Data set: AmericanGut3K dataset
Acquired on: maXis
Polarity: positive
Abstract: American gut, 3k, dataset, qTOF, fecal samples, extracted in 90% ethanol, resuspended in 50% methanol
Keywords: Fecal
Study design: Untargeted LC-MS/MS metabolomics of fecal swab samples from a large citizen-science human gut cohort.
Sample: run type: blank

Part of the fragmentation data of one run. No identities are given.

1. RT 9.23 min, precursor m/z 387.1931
MAJOR [over 30%] at m/z 387.198,385.260.
MODERATE [5 to 30%] at m/z 385.302,384.708,341.199,185.116,177.091,149.135,107.967.
MINOR [up to 5%] at m/z 385.215,318.991,287.119,283.153,249.140,227.875,219.179,184.980,80.950.

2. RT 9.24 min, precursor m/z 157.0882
MAJOR [over 30%] at m/z 116.043,97.076.

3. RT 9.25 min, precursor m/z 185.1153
MAJOR [over 30%] at m/z 185.117.
MODERATE [5 to 30%] at m/z 162.971,161.972,127.974,125.134,121.968,117.974.
MINOR [up to 5%] at m/z 167.109,163.989,130.160,114.126.

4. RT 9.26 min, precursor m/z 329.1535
MAJOR [over 30%] at m/z 327.250,327.140,310.303,284.912,284.251,283.162,252.988,234.076,214.023,211.077,203.879,188.981,184.211,116.964.

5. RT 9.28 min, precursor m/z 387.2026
MAJOR [over 30%] at m/z 387.199,385.256.
MODERATE [5 to 30%] at m/z 385.346,385.294,341.188,339.340,96.052.
MINOR [up to 5%] at m/z 368.319,338.356,332.264,320.976,283.181,279.148,227.100,171.119,169.039,133.055,80.949.

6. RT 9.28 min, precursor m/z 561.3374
MAJOR [over 30%] at m/z 310.310,282.280.
MODERATE [5 to 30%] at m/z 559.515,559.378,327.338,309.328,299.304,281.294.
MINOR [up to 5%] at m/z 547.321,460.280,392.069,311.311,283.232,191.901,191.013,179.008,168.034,111.004.

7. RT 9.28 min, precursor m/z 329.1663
MAJOR [over 30%] at m/z 303.918,283.278,283.152,282.283,264.884,262.955,245.877,227.185,225.098,183.991,162.919,148.086,87.046,79.055.

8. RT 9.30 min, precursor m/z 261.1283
MAJOR [over 30%] at m/z 261.131.
MODERATE [5 to 30%] at m/z 259.112,245.099,243.892,137.009.
MINOR [up to 5%] at m/z 242.176,230.884,165.163.

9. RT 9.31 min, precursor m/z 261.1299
MAJOR [over 30%] at m/z 261.130.
MODERATE [5 to 30%] at m/z 154.965.
MINOR [up to 5%] at m/z 259.191,231.028,220.883,185.112.

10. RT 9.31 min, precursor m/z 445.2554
MAJOR [over 30%] at m/z 443.332,443.294.
MODERATE [5 to 30%] at m/z 442.328,402.090,399.236,390.213,383.365,383.213,375.223,363.822,341.193,329.153,295.151,285.132,199.077,185.127,184.890,107.966.

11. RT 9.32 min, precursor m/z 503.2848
MAJOR [over 30%] at m/z 503.280.
MODERATE [5 to 30%] at m/z 501.369,501.332,480.290,415.186,399.228,361.162,336.979,187.144,163.001,151.006,104.996,88.047,81.065.
MINOR [up to 5%] at m/z 443.341,343.051,266.982,165.013.

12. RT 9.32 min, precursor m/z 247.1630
MAJOR [over 30%] at m/z 124.088.
MODERATE [5 to 30%] at m/z 232.861,230.142,207.120,206.140,191.073,189.117,165.112,125.088,80.947.
MINOR [up to 5%] at m/z 222.860,127.053.

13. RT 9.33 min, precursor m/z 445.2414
MAJOR [over 30%] at m/z 445.240,443.335.
MODERATE [5 to 30%] at m/z 443.300,399.237,383.195,337.167,324.995,313.031,283.112,257.098,254.005,247.125,165.084,146.115,113.057,107.965,80.950.
MINOR [up to 5%] at m/z 345.323.

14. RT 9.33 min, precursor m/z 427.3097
MAJOR [over 30%] at m/z 427.304.
MODERATE [5 to 30%] at m/z 425.174,220.093.
MINOR [up to 5%] at m/z 425.295,387.116,367.294,336.329,336.085,331.954,307.186,302.974,279.188,227.091,223.083,190.898,185.109,156.137,123.962.

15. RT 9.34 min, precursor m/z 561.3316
MAJOR [over 30%] at m/z 559.521,559.381,310.311,282.280.
MODERATE [5 to 30%] at m/z 516.383,516.331,515.311,397.278,395.269,327.340,311.310,309.318,299.306,281.291,156.042,129.049,125.023,93.885.

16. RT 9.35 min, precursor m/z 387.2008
MAJOR [over 30%] at m/z 387.200,385.259.
MODERATE [5 to 30%] at m/z 385.292,369.237,341.193,328.995,223.108.
MINOR [up to 5%] at m/z 385.351,385.171,339.354,301.123,283.155,281.174,261.141,236.068,187.906,181.104,80.947.

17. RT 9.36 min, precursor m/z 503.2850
MAJOR [over 30%] at m/z 503.285.
MODERATE [5 to 30%] at m/z 501.339,485.355,463.040,457.280,438.992,432.869,359.193,341.214,335.162,333.162,323.109,272.047,251.851,231.202,165.088,109.098.
MINOR [up to 5%] at m/z 91.053.

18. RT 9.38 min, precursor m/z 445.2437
MAJOR [over 30%] at m/z 445.241.
MODERATE [5 to 30%] at m/z 443.325,442.920,442.734,428.290,399.244,399.011,385.290,379.286,358.253,307.192,303.740,299.160,289.866,281.095,262.830,251.162,101.097.

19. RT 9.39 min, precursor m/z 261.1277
MAJOR [over 30%] at m/z 261.130.
MODERATE [5 to 30%] at m/z 111.043,102.092,90.976.
MINOR [up to 5%] at m/z 164.070.

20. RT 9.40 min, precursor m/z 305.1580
MAJOR [over 30%] at m/z 305.155.
MODERATE [5 to 30%] at m/z 303.182,303.143,303.115,206.101,197.165,185.109,162.902,140.070,113.060,90.975,80.948.
MINOR [up to 5%] at m/z 244.008,156.918.

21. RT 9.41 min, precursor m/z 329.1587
MAJOR [over 30%] at m/z 329.157.
MODERATE [5 to 30%] at m/z 327.244,327.220,296.226,283.152,273.164,268.301,265.184,259.123,258.921,253.000,207.125,190.975,183.072,163.903,139.013,82.064,80.948.

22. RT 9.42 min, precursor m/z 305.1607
MAJOR [over 30%] at m/z 305.156.
MODERATE [5 to 30%] at m/z 303.294,303.187,249.182,175.086.
MINOR [up to 5%] at m/z 303.141,303.104,289.110,268.077,151.009,123.118,80.947.

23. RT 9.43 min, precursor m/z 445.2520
MAJOR [over 30%] at m/z 443.338,399.233.
MODERATE [5 to 30%] at m/z 442.313,402.291,400.239,385.202,379.228,341.019,321.238,285.131,283.030,275.087,264.120,205.026,150.023,134.999,134.075,80.948.

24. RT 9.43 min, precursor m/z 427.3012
MAJOR [over 30%] at m/z 427.299.
MODERATE [5 to 30%] at m/z 425.381,425.255,425.169,352.178,343.220,331.147,269.159,257.100,230.926,124.085,107.966,90.978,79.045.
MINOR [up to 5%] at m/z 424.963,370.946,369.110,239.088.

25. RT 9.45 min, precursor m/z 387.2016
MAJOR [over 30%] at m/z 387.198,385.254.
MODERATE [5 to 30%] at m/z 385.298,385.181,355.234,341.192,330.084,283.164,262.145,255.114,181.950,177.109,133.976,102.055.
MINOR [up to 5%] at m/z 339.342,279.155,216.240,180.872.

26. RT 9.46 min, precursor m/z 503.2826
MAJOR [over 30%] at m/z 503.286.
MODERATE [5 to 30%] at m/z 501.349,459.365,458.281,457.280,445.280,439.362,381.031,343.105,335.842,334.967,319.217,296.194,285.812,208.106,200.949,107.967,101.075.

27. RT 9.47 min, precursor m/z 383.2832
MAJOR [over 30%] at m/z 383.279.
MODERATE [5 to 30%] at m/z 381.335,381.221,381.179,338.345,323.145,321.311,289.058,271.116,213.051,193.197,185.869,184.887,123.083,107.970,97.100,87.040,80.949.

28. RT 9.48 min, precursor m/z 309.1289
MAJOR [over 30%] at m/z 309.133.
MODERATE [5 to 30%] at m/z 307.155,289.186,285.017,269.066,269.005,268.300,268.005,264.159,192.120,191.107,182.150,179.068,151.033,111.078,80.948.

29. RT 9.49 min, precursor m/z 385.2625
MAJOR [over 30%] at m/z 383.281,341.198,338.351,247.130.
MODERATE [5 to 30%] at m/z 383.210,368.330,338.228,331.205,297.169,284.154,283.153,282.791,217.075,212.193,203.905,176.131,142.937,107.967.

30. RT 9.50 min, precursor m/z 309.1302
MAJOR [over 30%] at m/z 309.130.
MODERATE [5 to 30%] at m/z 307.182,307.145,289.129,268.301,251.083,188.178,171.064,149.133,127.111,117.093.
MINOR [up to 5%] at m/z 291.130,270.277,269.301,207.135,181.192,175.052,121.102.

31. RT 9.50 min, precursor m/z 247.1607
MAJOR [over 30%] at m/z 124.087.
MODERATE [5 to 30%] at m/z 206.135,191.983,169.161,165.109,162.134,150.094,125.091,107.088.
MINOR [up to 5%] at m/z 195.115,177.142.

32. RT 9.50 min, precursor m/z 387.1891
MAJOR [over 30%] at m/z 385.257.
MODERATE [5 to 30%] at m/z 385.190,371.232,342.259,341.199,329.172,319.195,312.091,261.140,245.112,212.989,212.236,151.991,135.119,118.966,90.979,82.945,80.946.

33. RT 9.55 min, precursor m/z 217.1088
MAJOR [over 30%] at m/z 204.260,156.097,147.121,104.992,82.947,80.948.

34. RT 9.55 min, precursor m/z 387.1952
MAJOR [over 30%] at m/z 387.201,385.259.
MODERATE [5 to 30%] at m/z 385.296,349.252,339.354,283.165,176.985,90.975,80.947.
MINOR [up to 5%] at m/z 385.351,367.994,353.265,345.119,340.324,305.326,220.873,217.083,83.046.

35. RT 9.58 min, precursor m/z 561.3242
MAJOR [over 30%] at m/z 561.325,559.517,559.381,282.276.
MODERATE [5 to 30%] at m/z 515.321,310.309,299.314,180.123,162.102.
MINOR [up to 5%] at m/z 559.758,549.755,515.621,394.987,349.125,323.214,288.168,139.074,123.947.

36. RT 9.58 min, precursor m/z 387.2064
MAJOR [over 30%] at m/z 385.265,371.236,341.190,89.060.
MODERATE [5 to 30%] at m/z 385.323,385.219,385.142,344.679,342.194,326.985,307.223,304.986,283.078,262.024,218.909,178.097,150.996,132.990.

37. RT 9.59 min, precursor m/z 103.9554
MAJOR [over 30%] at m/z 103.132,103.005.
MODERATE [5 to 30%] at m/z 103.051.

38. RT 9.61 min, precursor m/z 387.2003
MAJOR [over 30%] at m/z 387.200.
MODERATE [5 to 30%] at m/z 385.269,341.189,202.908.
MINOR [up to 5%] at m/z 370.341,344.179,342.778,338.338,283.155,263.008,259.042,225.042,217.929,191.108,185.168,180.873,91.051,80.946.

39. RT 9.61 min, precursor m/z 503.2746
MAJOR [over 30%] at m/z 503.277.
MODERATE [5 to 30%] at m/z 501.385,501.338,485.355,460.270,458.276,457.267,442.331,435.909,368.941,303.106,296.988,224.178,194.094,184.890,157.999,117.090,81.071.

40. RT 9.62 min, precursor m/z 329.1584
MAJOR [over 30%] at m/z 329.157.
MODERATE [5 to 30%] at m/z 327.143,284.821,267.047,162.903.
MINOR [up to 5%] at m/z 327.219,327.194,326.656,288.982,283.158,269.141,259.160,255.066,206.158,201.086,188.978,113.133,90.975.

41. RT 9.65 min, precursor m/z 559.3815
MAJOR [over 30%] at m/z 559.378.
MODERATE [5 to 30%] at m/z 557.445,556.362,555.893,551.132,534.066,515.323,513.353,513.319,374.105,287.235,232.134,232.073,203.128,158.963,148.044,104.992,87.046.

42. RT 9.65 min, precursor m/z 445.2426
MAJOR [over 30%] at m/z 445.237,443.334.
MODERATE [5 to 30%] at m/z 443.293,443.236,403.028,400.244,399.241,361.019.
MINOR [up to 5%] at m/z 390.294,385.168,342.198,328.930,217.033,191.053,173.027,109.074,107.964,82.945.

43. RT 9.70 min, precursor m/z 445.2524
MAJOR [over 30%] at m/z 443.331,443.302,341.203.
MODERATE [5 to 30%] at m/z 443.418,425.282,425.185,409.298,399.235,399.142,386.989,382.204,382.035,376.224,275.124,226.958,222.975,218.047,190.903.

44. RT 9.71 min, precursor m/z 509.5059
MAJOR [over 30%] at m/z 509.509,299.304,282.279,254.251.
MODERATE [5 to 30%] at m/z 507.350,506.992,363.141,347.028,339.195,308.813,283.281,272.280,271.274,253.270,247.094,226.216,205.198,99.045.

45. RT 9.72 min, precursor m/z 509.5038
MAJOR [over 30%] at m/z 509.508,282.277,271.275,254.249.
MODERATE [5 to 30%] at m/z 507.327,311.163,310.312,299.306,283.287,283.258,283.174,281.296,255.250,253.263,253.238,226.219,117.096,107.961.

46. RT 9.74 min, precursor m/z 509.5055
MAJOR [over 30%] at m/z 509.507,283.285,282.278,254.249.
MODERATE [5 to 30%] at m/z 507.298,403.077,338.347,310.313,299.308,283.975,281.297,272.271,271.272,255.252,253.269,226.214.
MINOR [up to 5%] at m/z 265.951,243.084.

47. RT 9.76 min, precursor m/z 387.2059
MAJOR [over 30%] at m/z 385.287,385.255,341.193.
MODERATE [5 to 30%] at m/z 385.392,385.118,372.206,353.280,339.369,331.090,330.295,304.978,299.143,227.086,226.917,219.001,203.139,195.116,111.002.

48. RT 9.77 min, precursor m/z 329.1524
MAJOR [over 30%] at m/z 329.155.
MODERATE [5 to 30%] at m/z 327.253,327.217,311.196,293.037,267.221,261.072,259.089,231.148,205.046,197.138,165.095,90.975.
MINOR [up to 5%] at m/z 289.119,284.156,269.104,244.926.

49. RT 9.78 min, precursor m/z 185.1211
MAJOR [over 30%] at m/z 168.106,163.976,161.968,140.997,121.967,117.978.

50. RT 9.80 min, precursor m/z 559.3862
MAJOR [over 30%] at m/z 559.383.
MODERATE [5 to 30%] at m/z 557.442,557.396,556.378,516.985,515.318,496.929,470.324,457.277,430.991,397.185,352.794,325.173,286.903,225.108,87.040.
MINOR [up to 5%] at m/z 285.012,189.111.

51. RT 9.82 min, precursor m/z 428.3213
MAJOR [over 30%] at m/z 426.174,403.716,380.906,339.005,301.007,267.167,263.093,261.124,257.100,251.239,245.189,226.916,202.850,190.966,184.888,166.965,161.079,92.991.

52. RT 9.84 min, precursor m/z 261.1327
MAJOR [over 30%] at m/z 261.132.
MODERATE [5 to 30%] at m/z 245.102,245.066,235.145,180.873,90.973.
MINOR [up to 5%] at m/z 193.047,140.109,138.985.

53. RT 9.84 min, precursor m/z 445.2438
MAJOR [over 30%] at m/z 445.240,443.329.
MODERATE [5 to 30%] at m/z 430.058,429.660,399.240,161.023,138.824.
MINOR [up to 5%] at m/z 443.115,442.786,400.228,372.234,275.873,220.959,217.065,187.071,107.962,105.045,80.947.

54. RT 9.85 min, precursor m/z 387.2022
MAJOR [over 30%] at m/z 387.201.
MODERATE [5 to 30%] at m/z 385.261.
MINOR [up to 5%] at m/z 385.185,346.993,341.205,331.179,309.092,303.188,300.154,289.133,288.109,273.101,236.056,219.069,149.098,138.044,90.972,89.059.

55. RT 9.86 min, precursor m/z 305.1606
MAJOR [over 30%] at m/z 305.158.
MODERATE [5 to 30%] at m/z 303.152,287.165,168.999.
MINOR [up to 5%] at m/z 303.198,289.120,243.010,178.025,80.949.

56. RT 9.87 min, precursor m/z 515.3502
MAJOR [over 30%] at m/z 515.350.
MODERATE [5 to 30%] at m/z 512.500,469.319,367.175.
MINOR [up to 5%] at m/z 513.391,411.268,377.228,347.097,278.979,254.135,250.083,248.035,223.103,204.979,188.868,89.060,87.042,80.949.

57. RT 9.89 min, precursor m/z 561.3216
MAJOR [over 30%] at m/z 561.326,559.513,559.381.
MODERATE [5 to 30%] at m/z 559.438,558.357,515.315,310.312,282.276,226.947,184.980.
MINOR [up to 5%] at m/z 516.315,474.146,327.124,145.025,140.068,136.005,99.043,89.061.

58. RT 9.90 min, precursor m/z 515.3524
MAJOR [over 30%] at m/z 515.353.
MODERATE [5 to 30%] at m/z 513.404,512.381,489.103,360.231,349.200,319.009,302.969,297.124,255.045,208.955,136.057,132.993,122.938.
MINOR [up to 5%] at m/z 512.338,456.971,226.870,214.973.

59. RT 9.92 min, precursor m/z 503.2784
MAJOR [over 30%] at m/z 503.282.
MODERATE [5 to 30%] at m/z 501.344,457.276,332.981.
MINOR [up to 5%] at m/z 500.489,500.349,500.245,468.227,462.984,435.025,399.249,390.845,372.237,365.161,173.079,156.038,134.016,132.988.

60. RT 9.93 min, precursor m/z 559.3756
MAJOR [over 30%] at m/z 559.381.
MODERATE [5 to 30%] at m/z 557.372,556.375,554.070,520.249,515.311,401.224,392.267,298.969,293.712,290.027,276.154,267.112,265.044,252.065,116.082,90.978,87.043.
